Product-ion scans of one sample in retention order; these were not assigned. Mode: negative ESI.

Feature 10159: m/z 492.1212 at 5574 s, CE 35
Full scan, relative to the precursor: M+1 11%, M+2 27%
strong (>30%): 454.2314 456.2281
medium (5-30%): 292.9588 343.1350 455.3492 474.3593
weak (<5%): 399.4842 417.4964 449.4736 473.4722 475.4156

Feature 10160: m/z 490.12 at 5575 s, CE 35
strong (>30%): 454.2029
weak (<5%): 452.1658 471.4444 472.3906

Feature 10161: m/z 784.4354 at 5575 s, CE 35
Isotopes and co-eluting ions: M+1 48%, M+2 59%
strong (>30%): 454.2339 455.3303
medium (5-30%): 439.4269 748.5119 749.5232 767.0195

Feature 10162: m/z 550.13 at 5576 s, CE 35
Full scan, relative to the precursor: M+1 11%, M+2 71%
strong (>30%): 219.8997 454.3121 514.2603
medium (5-30%): 201.8064 204.7991 281.2664 505.3470 506.3259 531.3715 532.3907 533.2515
weak (<5%): 462.3426 494.8205 504.2134 511.2260

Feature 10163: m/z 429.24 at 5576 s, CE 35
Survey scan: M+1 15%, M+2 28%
strong (>30%): 339.3282 341.2975 411.2678
medium (5-30%): 144.8866 179.0501 281.2849 311.2508 325.3641 346.8630 349.2991 357.3495 366.6708 369.1707 383.0690 384.8678 385.9796 387.1216 390.8174 393.3488 408.2534 411.9549 412.9745
weak (<5%): 143.9475 196.8463 217.0428 217.9657 275.1229 329.1000 355.2682 389.0588 401.2788 425.5042

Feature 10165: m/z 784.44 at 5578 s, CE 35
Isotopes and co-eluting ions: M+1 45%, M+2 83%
strong (>30%): 454.2258
medium (5-30%): 439.3331 748.3779 766.6731
weak (<5%): 369.3854 383.2744 712.2200 730.7594

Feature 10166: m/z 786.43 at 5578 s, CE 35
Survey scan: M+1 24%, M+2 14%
strong (>30%): 455.2780 456.3160 750.6492
medium (5-30%): 441.3306 454.1549 739.8293
weak (<5%): 767.6324 770.8312

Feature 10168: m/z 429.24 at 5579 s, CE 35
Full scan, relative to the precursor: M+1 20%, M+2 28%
strong (>30%): 339.3832 341.3466 410.8631
medium (5-30%): 175.8666 268.8770 323.3855 325.2102 333.2842 343.1820 343.8718 346.0552 349.0791 353.8061 355.3391 360.9195 375.3447 381.1349 383.0312 386.1422 393.1600 394.4617 401.1247 401.9353
weak (<5%): 143.8768 159.0037 161.0562 173.0674 275.0952 311.3847 365.1902 370.2006 412.3596

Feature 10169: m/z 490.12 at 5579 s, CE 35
strong (>30%): 454.2650
medium (5-30%): 472.4685
weak (<5%): 403.4774 417.9820 445.5259 473.2838

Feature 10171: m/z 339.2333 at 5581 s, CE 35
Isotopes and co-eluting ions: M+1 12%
strong (>30%): 183.0321 321.2556
medium (5-30%): 184.0453 277.3374 323.3205
weak (<5%): 197.0051 197.9804 285.0024 322.7108

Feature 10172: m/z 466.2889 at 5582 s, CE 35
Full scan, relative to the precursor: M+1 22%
strong (>30%): 449.4395
medium (5-30%): 268.7726 448.4914
weak (<5%): 370.1307 450.8463

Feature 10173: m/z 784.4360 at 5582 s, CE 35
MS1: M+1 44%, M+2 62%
strong (>30%): 454.1882
medium (5-30%): 739.7049 748.4971
weak (<5%): 454.7922 746.6332 766.9721

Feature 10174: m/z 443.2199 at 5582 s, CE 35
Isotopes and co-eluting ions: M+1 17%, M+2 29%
strong (>30%): 353.3924 387.3980 407.3114 425.2533
medium (5-30%): 153.0467 187.0982 279.3445 293.0691 324.2425 327.2566 336.6906 339.1318 371.2932 388.4142 397.2822 399.2753 424.2534
weak (<5%): 196.9001 259.2828 267.2971 301.1734 337.3970 351.2097 385.8282

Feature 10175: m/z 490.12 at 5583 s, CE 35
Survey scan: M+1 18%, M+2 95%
strong (>30%): 454.1879
medium (5-30%): 471.5518 473.0534
weak (<5%): 418.3072

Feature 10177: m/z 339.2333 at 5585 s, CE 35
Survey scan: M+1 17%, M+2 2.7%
strong (>30%): 183.0560 321.2342
medium (5-30%): 196.9729 271.2601 277.2850 323.1889
weak (<5%): 184.0583 253.1084

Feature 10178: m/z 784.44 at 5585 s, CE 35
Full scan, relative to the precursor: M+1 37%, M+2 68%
strong (>30%): 454.2227
medium (5-30%): 453.2759 748.5106

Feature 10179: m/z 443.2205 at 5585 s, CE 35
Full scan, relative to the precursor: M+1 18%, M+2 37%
strong (>30%): 277.2369 353.2980 387.4635
medium (5-30%): 155.0686 178.9671 183.0274 254.9369 274.8244 293.0616 335.1968 337.3069 348.6985 355.3356 381.1765 389.4185 390.7588 397.3659 399.1024 408.3044 425.4514 427.4409
weak (<5%): 176.7961 220.0107 235.2981 273.2195 301.7411 311.1650 401.2323 405.4457 406.3578 409.6943 415.4873 416.7527 426.3169

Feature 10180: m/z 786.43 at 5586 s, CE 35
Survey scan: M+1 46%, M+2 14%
strong (>30%): 456.2644
medium (5-30%): 441.3375 454.3144 455.2272 740.1313 749.5950 750.5375
weak (<5%): 747.7761

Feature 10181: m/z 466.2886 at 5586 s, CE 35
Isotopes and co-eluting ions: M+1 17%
strong (>30%): 449.2156
medium (5-30%): 447.4623
weak (<5%): 451.4956

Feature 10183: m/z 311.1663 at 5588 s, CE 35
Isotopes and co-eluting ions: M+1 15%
strong (>30%): 183.0524
medium (5-30%): 170.0486 184.0061 197.0490 247.2516 267.2928 293.1976
weak (<5%): 198.1395 212.0989 239.2357 275.1420

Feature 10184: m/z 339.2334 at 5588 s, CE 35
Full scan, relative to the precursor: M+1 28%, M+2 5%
strong (>30%): 183.0962 321.2644
medium (5-30%): 158.8836 271.2412 274.3451 311.1529 322.8995

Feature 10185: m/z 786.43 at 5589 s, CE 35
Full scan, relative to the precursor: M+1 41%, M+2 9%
strong (>30%): 454.3351 455.7420 456.4022
medium (5-30%): 710.7219 748.5878 749.7733 750.4921 769.0209
weak (<5%): 439.4044 492.0740 510.0792

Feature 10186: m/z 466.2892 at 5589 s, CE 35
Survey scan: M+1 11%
strong (>30%): 269.2805 449.3272
medium (5-30%): 447.4536 448.3279

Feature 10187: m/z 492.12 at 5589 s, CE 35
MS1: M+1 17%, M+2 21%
strong (>30%): 454.3391 456.2911
medium (5-30%): 267.2827 293.0727 295.3589 343.1043 475.4675
weak (<5%): 301.2231 449.5356 474.3763

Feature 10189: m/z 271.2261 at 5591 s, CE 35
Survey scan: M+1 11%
strong (>30%): 253.3020
medium (5-30%): 227.1017
weak (<5%): 177.2159 197.0842 209.2232

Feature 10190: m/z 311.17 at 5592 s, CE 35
strong (>30%): 182.9559 293.1637
medium (5-30%): 170.0553 184.0196 196.8805 239.1895 249.2366 267.2259
weak (<5%): 185.0730

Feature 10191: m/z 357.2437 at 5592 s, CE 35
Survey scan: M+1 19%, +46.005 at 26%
strong (>30%): 339.2692
medium (5-30%): 186.9520 229.2248 263.1860 285.3463 313.2269 323.2460 340.1468 341.3783
weak (<5%): 215.1253 271.2977 297.3031 299.3611 314.9106

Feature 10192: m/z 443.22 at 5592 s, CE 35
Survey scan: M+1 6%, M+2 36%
strong (>30%): 353.4218 387.3969 425.1895
medium (5-30%): 175.9340 179.0680 241.2869 249.3019 292.9206 325.3910 337.3604 351.3783 370.4110 385.3279 388.3454 389.2390 399.3360 401.6834 407.7354 409.4637 424.3622
weak (<5%): 179.9655 183.1335 210.9774 317.1820 339.6543 374.1839 382.1865 400.0433

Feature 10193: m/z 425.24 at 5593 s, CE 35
strong (>30%): 333.3190 344.0976 379.3460 381.3436 405.2126 407.1947 408.0840
medium (5-30%): 142.9980 171.0101 198.9906 200.2451 231.0015 245.1625 263.0774 283.0049 300.1474 309.2408 313.3783 317.1529 327.2588 329.3860 331.7014 338.9949 341.3530 345.3464 346.1354 351.3965 353.3356 371.1496 385.0836 388.8291 395.7422 410.4224
weak (<5%): 330.1296 335.1682 357.3155

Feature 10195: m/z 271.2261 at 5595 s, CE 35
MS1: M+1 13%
strong (>30%): 225.2630 253.2961
medium (5-30%): 227.0876 235.1738
weak (<5%): 209.1299 251.2981 255.1881

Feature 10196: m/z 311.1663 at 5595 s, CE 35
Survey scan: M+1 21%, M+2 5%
strong (>30%): 182.9435
medium (5-30%): 170.1136 184.0017 197.0318 198.1334 249.2838 267.2963 293.2383
weak (<5%): 239.1270 251.1893 253.2572 269.1974

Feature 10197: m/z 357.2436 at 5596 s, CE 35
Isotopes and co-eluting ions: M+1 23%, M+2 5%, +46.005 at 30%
strong (>30%): 339.2857
medium (5-30%): 215.2090 285.3146 323.3268 341.2677
weak (<5%): 187.0981 228.9753 243.1003 257.2208 270.8951 297.3432

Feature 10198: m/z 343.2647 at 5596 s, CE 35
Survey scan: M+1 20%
strong (>30%): 325.2410
medium (5-30%): 299.2490
weak (<5%): 281.3017 283.3399 284.9536

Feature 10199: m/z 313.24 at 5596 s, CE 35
strong (>30%): 251.2692 295.2084
medium (5-30%): 185.0482 253.2167 267.3025 269.1907 285.2867
weak (<5%): 198.0484 227.0939 279.3254 298.1625

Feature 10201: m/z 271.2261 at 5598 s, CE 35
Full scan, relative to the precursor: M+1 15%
strong (>30%): 253.1901
medium (5-30%): 209.1461 235.2695
weak (<5%): 255.2588

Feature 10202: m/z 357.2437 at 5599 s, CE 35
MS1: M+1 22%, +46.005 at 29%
strong (>30%): 339.3184
medium (5-30%): 271.3210 285.2433 297.2610 315.2910 323.3349 341.3894
weak (<5%): 229.2677 273.0982 299.2594

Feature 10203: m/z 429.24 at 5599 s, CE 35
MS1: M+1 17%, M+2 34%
strong (>30%): 339.3580 341.2086 383.0443 385.1640 410.7216
medium (5-30%): 144.0847 146.8570 185.9687 195.7721 252.8971 254.8774 263.0795 280.6962 299.2096 322.9238 337.2079 343.3444 355.3723 367.1582 368.3974 369.2085 370.0998 385.9505 393.0505 394.4409 401.3042 411.3496 413.4016
weak (<5%): 353.0998 375.1417

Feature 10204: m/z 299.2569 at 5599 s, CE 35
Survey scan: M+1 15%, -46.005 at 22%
strong (>30%): 253.1413 255.1975 281.3232
medium (5-30%): 184.9971 205.1537 227.1655 235.0888 241.2771 261.9402 262.8658 283.1832
weak (<5%): 92.9319 180.0758 238.9277 282.1279

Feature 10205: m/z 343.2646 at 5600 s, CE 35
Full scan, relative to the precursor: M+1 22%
strong (>30%): 325.3263
medium (5-30%): 327.2599

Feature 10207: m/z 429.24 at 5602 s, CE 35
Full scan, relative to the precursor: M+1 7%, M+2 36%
strong (>30%): 339.3878 341.3984 357.3505 367.9799 411.2258
medium (5-30%): 143.9219 158.8519 160.7966 176.0327 248.1130 281.2202 299.2043 318.2752 320.9347 337.8021 343.7350 349.4121 354.1169 355.2038 355.9132 366.2165 377.0821 383.3529 386.2819 392.8896 394.1714 398.8498 410.4302 411.9757 413.2509 414.4458
weak (<5%): 143.0707 190.8776 253.3022 293.2681 302.9362

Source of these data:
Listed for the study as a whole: food metagenome, blank sample
Instrument: LTQ-FT (Thermo Fisher Scientific)
Run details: organism: food metagenome; food: Liquid milk
Project: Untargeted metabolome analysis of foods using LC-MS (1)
